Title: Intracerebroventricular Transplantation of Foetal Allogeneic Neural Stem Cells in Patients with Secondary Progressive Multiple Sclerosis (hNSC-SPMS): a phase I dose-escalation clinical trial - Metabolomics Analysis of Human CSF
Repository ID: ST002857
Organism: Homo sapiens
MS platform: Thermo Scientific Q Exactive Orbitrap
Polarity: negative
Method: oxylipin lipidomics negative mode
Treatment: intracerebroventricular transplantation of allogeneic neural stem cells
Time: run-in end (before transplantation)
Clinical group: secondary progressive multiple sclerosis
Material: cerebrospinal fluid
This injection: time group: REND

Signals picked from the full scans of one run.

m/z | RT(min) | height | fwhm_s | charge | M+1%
299.1860 | 3.48 | 2.4e4 | 5 | - | -
145.9296 | 3.48 | 2.3e4 | 12 | - | -
729.1786 | 3.48 | 1.1e5 | 144 | - | -
551.1475 | 3.48 | 5.4e4 | 20 | - | -
240.4467 | 3.48 | 3.6e4 | 4 | - | -
168.1020 | 3.48 | 3.5e4 | 28 | - | -
173.0296 | 3.48 | 2.5e4 | 10 | - | -
241.4464 | 3.48 | 2.5e4 | 4 | - | -
744.1404 | 3.48 | 2.5e4 | 44 | - | -
125.0958 | 3.48 | 2.3e4 | 3 | - | -
164.9561 | 3.48 | 2.3e4 | 17 | - | -
378.9184 | 3.48 | 2.0e4 | 4 | - | -
166.0975 | 3.48 | 2.0e4 | 2 | - | -
118.0577 | 3.48 | 1.9e4 | 3 | - | -
187.0968 | 3.49 | 1.0e5 | 23 | - | -
108.0441 | 3.49 | 3.4e4 | 52 | - | -
127.0384 | 3.49 | 3.2e4 | 2 | - | -
137.0344 | 3.49 | 2.3e4 | 24 | - | -
155.0703 | 3.49 | 2.2e4 | 31 | - | -
206.9723 | 3.49 | 2.1e4 | 9 | - | -
596.1212 | 3.49 | 2.1e4 | 7 | - | -
303.0302 | 3.49 | 2.0e4 | 2 | - | -
129.0180 | 3.49 | 1.9e4 | 23 | - | -
180.0657 | 3.49 | 1.8e4 | 2 | - | -
182.0926 | 3.49 | 1.8e4 | 15 | - | -
147.9201 | 3.50 | 6.8e4 | 19 | - | -
178.9768 | 3.50 | 5.4e4 | 14 | - | -
199.9404 | 3.50 | 3.2e4 | 15 | - | -
151.0865 | 3.50 | 2.3e4 | 23 | - | -
146.0812 | 3.50 | 2.2e4 | 23 | - | -
127.0864 | 3.50 | 4.1e4 | 25 | - | -
148.0505 | 3.50 | 3.9e4 | 28 | - | -
195.1134 | 3.50 | 2.3e4 | 24 | - | -
188.1363 | 3.50 | 2.3e4 | 3 | - | -
156.0656 | 3.50 | 2.1e4 | 8 | - | -
241.1072 | 3.50 | 1.9e4 | 23 | - | -
499.0898 | 3.51 | 9.0e4 | 26 | - | -
236.9118 | 3.51 | 2.2e4 | 18 | - | -
357.1921 | 3.51 | 2.1e4 | 3 | - | -
187.9409 | 3.51 | 2.0e4 | 22 | - | -
